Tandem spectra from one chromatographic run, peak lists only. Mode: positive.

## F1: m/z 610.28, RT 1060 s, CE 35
strong (>30%): 397.23 448.14
medium (5-30%): 195.14 236.20 365.24 368.20 398.22 436.12 449.23 577.22 578.23
weak (<5%): 174.11 192.13 196.16 224.17 336.35 348.25 366.32 369.27 380.22 434.17 437.17 592.15

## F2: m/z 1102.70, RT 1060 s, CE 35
strong (>30%): 665.22 666.27 1044.30 1084.57
medium (5-30%): 357.28 485.24 486.28 487.30 608.25 647.26 648.33 892.19 893.30 971.38 989.19
weak (<5%): 311.38 339.15 340.18 372.42 391.24 514.04 598.48 607.21 619.42 633.41 637.58 638.36 746.16 834.63 835.25 859.19 874.44 875.17 876.40

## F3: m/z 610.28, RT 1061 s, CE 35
strong (>30%): 397.20 448.13
medium (5-30%): 195.07 236.14 365.22 368.20 398.25 436.06 449.25 577.23 578.31
weak (<5%): 174.12 192.11 224.10 337.23 348.20 366.30 369.22 380.22 413.35 434.16 437.19 592.16

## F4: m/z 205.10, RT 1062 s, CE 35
strong (>30%): 188.08

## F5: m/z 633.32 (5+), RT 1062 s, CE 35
strong (>30%): 597.25 717.91 746.30 746.91
medium (5-30%): 574.31 584.76 593.58 597.95 600.04 601.61 603.55 607.05 608.32 611.01 612.58 614.80 617.96 619.32 621.07 684.62 709.28 713.53 720.46 722.20 724.54 726.24 730.34 734.51 737.40 738.61 739.38 742.06 744.93 749.00 763.15 770.01

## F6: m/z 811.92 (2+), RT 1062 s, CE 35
strong (>30%): 680.19 736.96
medium (5-30%): 666.19 666.95 680.94 722.76 723.51 728.08 737.84 788.37 788.98 793.66 1066.44 1164.61 1165.46 1166.48 1222.47 1223.46
weak (<5%): 308.20 657.99 671.76 681.93 729.01 794.35 994.34 995.36 1065.31 1067.47 1167.46 1221.51

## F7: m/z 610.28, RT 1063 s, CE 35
strong (>30%): 397.19 448.18
medium (5-30%): 195.18 236.17 365.22 368.16 398.22 436.11 449.16 577.19 578.31
weak (<5%): 174.12 192.15 224.25 366.18 369.23 413.23 434.12 437.21 592.26

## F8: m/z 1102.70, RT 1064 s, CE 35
strong (>30%): 665.22 666.22 1044.49 1084.38
medium (5-30%): 339.24 485.26 486.30 487.21 536.43 607.32 608.34 647.12 648.29 834.47 892.42 893.33 971.43 989.51 1043.89
weak (<5%): 340.15 357.05 372.20 391.31 392.25 504.29 505.30 514.13 515.34 599.39 619.99 632.23 860.36 874.43 875.30 891.38 1074.39

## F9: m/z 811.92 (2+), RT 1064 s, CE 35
strong (>30%): 680.13 680.95 736.67 737.43 788.57
medium (5-30%): 666.18 666.98 722.70 723.40 727.99 728.72 793.62 794.25 995.45 1065.26 1066.39 1067.45 1164.47 1165.50 1166.44 1221.47 1222.48 1223.50
weak (<5%): 308.19 421.27 456.19 657.61 671.59 738.39 764.61 780.30 789.38 794.93 994.40 1167.37 1224.57

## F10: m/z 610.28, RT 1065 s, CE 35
strong (>30%): 397.19 398.18 448.20 449.22
medium (5-30%): 195.14 236.17 365.22 366.18 368.16 436.04 577.19 578.25 592.22
weak (<5%): 174.18 192.21 196.15 224.17 369.25 434.26 437.27 591.24

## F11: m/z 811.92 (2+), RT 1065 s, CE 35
strong (>30%): 680.19 680.96 736.75 737.42
medium (5-30%): 665.72 666.53 722.85 723.57 728.05 788.51 793.63 1065.42 1066.42 1164.41 1165.43 1166.52 1221.47 1222.50 1223.47
weak (<5%): 308.17 439.12 657.60 667.51 671.13 672.05 682.69 789.57 794.50 994.39 995.39 996.31 1067.47 1359.49

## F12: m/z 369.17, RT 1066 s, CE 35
strong (>30%): 182.13 351.02
medium (5-30%): 333.21 336.91
weak (<5%): 164.05 278.82 325.34 327.21 329.63 336.19 351.97 357.40

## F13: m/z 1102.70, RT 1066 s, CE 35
strong (>30%): 665.22 666.19 1044.41 1084.51
medium (5-30%): 339.23 372.33 485.23 486.23 487.07 504.20 608.35 647.23 648.33 892.29 893.32 988.94
weak (<5%): 340.15 357.32 391.21 505.22 508.30 515.33 536.05 599.18 607.22 619.41 620.39 637.34 745.95 834.26 874.31 971.45 989.71 1043.73 1048.57 1074.47

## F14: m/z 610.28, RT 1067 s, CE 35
strong (>30%): 397.19 448.15
medium (5-30%): 195.11 236.14 365.18 368.21 398.21 436.13 449.18 577.23 578.20
weak (<5%): 174.09 192.25 224.21 348.20 366.23 369.21 413.28 434.23 437.20 592.25

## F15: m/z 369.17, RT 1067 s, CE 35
strong (>30%): 182.13 351.16
medium (5-30%): 325.13 336.75
weak (<5%): 164.04 327.46 328.50 354.49

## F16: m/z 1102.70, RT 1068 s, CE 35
strong (>30%): 648.17 665.28 666.25 1084.55
medium (5-30%): 339.05 391.27 485.31 486.24 487.19 504.25 607.23 608.16 647.25 892.44 971.37 989.25 1043.86 1044.48
weak (<5%): 357.31 376.25 505.24 514.29 537.26 598.25 633.10 637.34 638.45 713.10 746.27 834.00 835.31 858.26 874.52 893.39 1074.26 1083.88

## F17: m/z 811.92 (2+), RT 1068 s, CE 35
strong (>30%): 680.20 680.95 736.77 737.61
medium (5-30%): 666.17 666.94 722.73 723.47 788.28 788.99 793.57 794.46 1065.45 1066.40 1164.55 1165.50 1166.49 1222.50 1223.47
weak (<5%): 308.17 439.22 612.11 658.20 671.89 727.89 728.66 994.49 995.41 996.45 1067.33 1167.44 1221.55

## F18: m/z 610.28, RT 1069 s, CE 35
strong (>30%): 397.17 448.19
medium (5-30%): 195.11 236.19 365.22 368.12 398.27 436.05 449.19 577.21 578.23
weak (<5%): 174.21 192.15 224.16 336.30 337.26 366.22 369.26 413.25 434.24 437.13 591.27 592.23

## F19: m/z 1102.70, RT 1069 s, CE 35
strong (>30%): 665.25 666.30 1084.50
medium (5-30%): 391.25 485.31 486.27 487.27 504.25 505.29 607.18 608.26 647.31 648.31 892.48 893.28 989.25 1043.82 1044.45
weak (<5%): 338.79 357.31 372.24 514.14 515.30 620.15 633.37 745.32 746.30 835.25 860.37 874.42 876.36 970.74 971.39 988.64 1059.25 1074.46

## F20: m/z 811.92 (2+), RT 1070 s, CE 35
strong (>30%): 680.41 736.77 737.44
medium (5-30%): 665.92 666.62 681.38 722.79 723.51 728.00 788.32 788.98 793.58 794.39 995.45 1065.34 1066.41 1164.45 1165.46 1166.47 1222.48 1223.49
weak (<5%): 308.23 456.13 538.25 667.43 671.96 994.37 996.45 1067.37 1137.49 1167.67 1221.50 1359.39

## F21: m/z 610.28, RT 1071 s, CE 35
strong (>30%): 397.23 448.20
medium (5-30%): 195.09 236.22 365.24 368.22 398.23 436.07 449.21 577.23 578.25
weak (<5%): 174.24 192.15 224.17 336.19 337.22 348.19 366.23 369.21 434.24 437.25 560.13 591.15 592.25

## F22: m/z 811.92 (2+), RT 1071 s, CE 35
strong (>30%): 680.19 680.80 736.77 737.53
medium (5-30%): 666.16 666.97 681.44 722.75 723.43 728.45 788.31 789.05 793.52 794.46 995.43 1065.40 1066.42 1067.45 1164.49 1165.49 1166.42 1221.61 1222.47 1223.50
weak (<5%): 308.28 611.62 657.95 671.53 780.01 781.29 994.34 996.43 1137.60 1167.46 1224.55 1359.48

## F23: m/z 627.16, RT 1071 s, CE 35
strong (>30%): 303.04 465.05
medium (5-30%): 414.25 608.26 609.25
weak (<5%): 382.14 413.31 593.97

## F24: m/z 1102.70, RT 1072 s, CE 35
strong (>30%): 665.29 666.24 1084.42
medium (5-30%): 339.12 340.26 485.25 486.25 487.13 504.07 536.48 607.24 608.27 620.35 647.29 648.33 892.17 989.49 1044.35
weak (<5%): 372.22 391.27 392.21 505.23 514.17 515.16 633.30 664.62 745.80 747.13 835.21 860.24 873.59 875.48 891.06 893.19 971.66 1043.18

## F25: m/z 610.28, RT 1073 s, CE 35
strong (>30%): 397.21 448.15
medium (5-30%): 195.10 236.15 365.28 368.27 398.31 436.14 449.16 577.25 578.31
weak (<5%): 174.15 192.10 196.13 224.16 336.32 337.29 348.22 366.33 369.24 380.29 434.16 437.23 591.26 592.22

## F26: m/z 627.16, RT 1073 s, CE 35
strong (>30%): 303.15 464.94
medium (5-30%): 414.21 608.30 609.31
weak (<5%): 382.36 413.27 587.92 594.27 610.38

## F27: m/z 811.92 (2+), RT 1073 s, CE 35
strong (>30%): 680.39 736.94
medium (5-30%): 666.15 666.90 681.41 722.71 723.42 737.87 788.67 793.60 794.55 1066.39 1067.46 1164.35 1165.46 1166.44 1222.50 1223.48
weak (<5%): 538.28 727.71 728.65 789.46 995.38 1065.49 1167.53 1221.35

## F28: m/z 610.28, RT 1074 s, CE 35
strong (>30%): 397.22 448.21
medium (5-30%): 195.07 236.12 365.25 368.16 398.23 436.14 449.31 577.21 578.22
weak (<5%): 174.17 192.19 224.26 336.24 348.29 366.27 369.22 380.27 434.12 437.21 592.26

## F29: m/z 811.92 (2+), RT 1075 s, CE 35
strong (>30%): 680.21 736.98
medium (5-30%): 666.18 666.97 680.95 722.73 723.51 728.16 737.96 788.58 793.69 1066.40 1164.45 1165.44 1166.43 1222.46 1223.51
weak (<5%): 308.26 658.02 671.64 728.93 789.37 794.51 994.46 995.50 1065.36 1067.51 1167.46 1221.42

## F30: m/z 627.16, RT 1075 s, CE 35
strong (>30%): 303.11 414.24 465.04 608.23
medium (5-30%): 395.32 413.05 464.35 587.84 594.07 609.35 611.88 614.36
weak (<5%): 230.20 342.14 345.16 381.32 382.35 396.24 398.53 401.99 415.16 416.17 448.26 478.17 493.53 532.82 549.43 555.81 562.13 564.24 565.03 569.35 581.21 592.43 605.97 610.19

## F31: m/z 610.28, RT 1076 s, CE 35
strong (>30%): 397.21 448.22
medium (5-30%): 195.14 236.23 365.29 366.29 368.19 398.32 436.16 449.28 577.27 578.28
weak (<5%): 174.17 192.12 196.20 224.21 336.25 348.19 369.25 413.17 434.11 437.23 592.28

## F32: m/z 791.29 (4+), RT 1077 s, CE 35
strong (>30%): 775.38 1000.37
medium (5-30%): 743.84 749.09 756.64 761.57 764.12 768.39 771.04 772.86 773.75 936.42 938.87 942.12 943.10 945.27 946.13 950.63 951.39 957.63 958.40 963.35 964.06 970.47 979.77 983.35 985.87 994.15 994.91 997.52 1004.97 1005.88 1007.05 1010.46 1011.15 1025.99

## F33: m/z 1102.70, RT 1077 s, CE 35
strong (>30%): 665.19 666.26 1084.49
medium (5-30%): 339.14 391.28 485.30 486.30 487.25 607.22 608.25 647.23 648.32 892.38 893.28 971.35 1044.36
weak (<5%): 357.09 372.42 504.19 505.20 508.63 536.28 598.40 599.36 620.13 633.49 745.22 817.03 834.30 835.29 860.36 875.23 876.19 989.63 1074.32

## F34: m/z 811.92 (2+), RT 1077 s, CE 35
strong (>30%): 666.54 680.15 680.82 736.74 737.46
medium (5-30%): 308.24 665.69 667.33 681.44 722.70 723.41 788.24 788.99 793.62 794.34 995.44 1065.37 1066.43 1067.40 1164.46 1165.50 1166.50 1167.44 1221.51 1222.48 1223.44
weak (<5%): 421.23 658.48 671.36 727.28 728.23 729.04 781.26 994.33 996.43 1137.46

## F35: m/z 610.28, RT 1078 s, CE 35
strong (>30%): 397.22 448.16
medium (5-30%): 195.16 236.18 365.23 368.21 398.23 436.10 449.29 577.23 578.25
weak (<5%): 174.21 192.18 224.27 336.12 348.33 366.21 369.22 380.28 434.18 437.08 591.28 592.26

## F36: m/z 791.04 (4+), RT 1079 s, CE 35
strong (>30%): 770.99 775.23 951.58 964.03 1000.41
medium (5-30%): 750.69 757.15 761.07 763.70 765.58 768.31 769.12 773.75 776.01 896.84 919.92 936.47 945.47 948.53 955.98 957.19 963.29 970.34 979.97 985.25 989.17 994.56 995.29 1001.22 1005.54 1006.24 1006.97 1010.68 1011.45 1025.43 1343.97

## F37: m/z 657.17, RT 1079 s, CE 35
strong (>30%): 333.08 494.97
weak (<5%): 318.00 441.12

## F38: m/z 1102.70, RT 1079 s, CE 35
strong (>30%): 665.17 666.16 1044.18 1084.49
medium (5-30%): 339.09 485.31 486.26 607.29 608.26 647.23 648.34 892.19 893.32 971.35
weak (<5%): 375.30 390.95 392.31 438.23 487.20 504.53 505.24 514.37 518.36 537.15 619.57 620.44 633.30 713.40 746.30 835.40 860.44 874.16 876.10 988.87 989.50 1044.86

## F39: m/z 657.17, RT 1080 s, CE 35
strong (>30%): 333.11 494.91
weak (<5%): 318.07

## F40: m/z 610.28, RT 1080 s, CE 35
strong (>30%): 397.22 448.21
medium (5-30%): 195.11 236.15 365.22 368.16 398.25 436.14 449.22 577.23 578.27
weak (<5%): 174.18 196.24 224.16 336.22 348.20 366.23 413.31 434.22 591.26 592.31

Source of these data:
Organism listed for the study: Spinacia oleracea
Instrument: LTQ-FT (Thermo Fisher Scientific)
Sample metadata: cultivar: Nihon; tissue: leaf; organism: Spinacia oleracea; treatment: no film
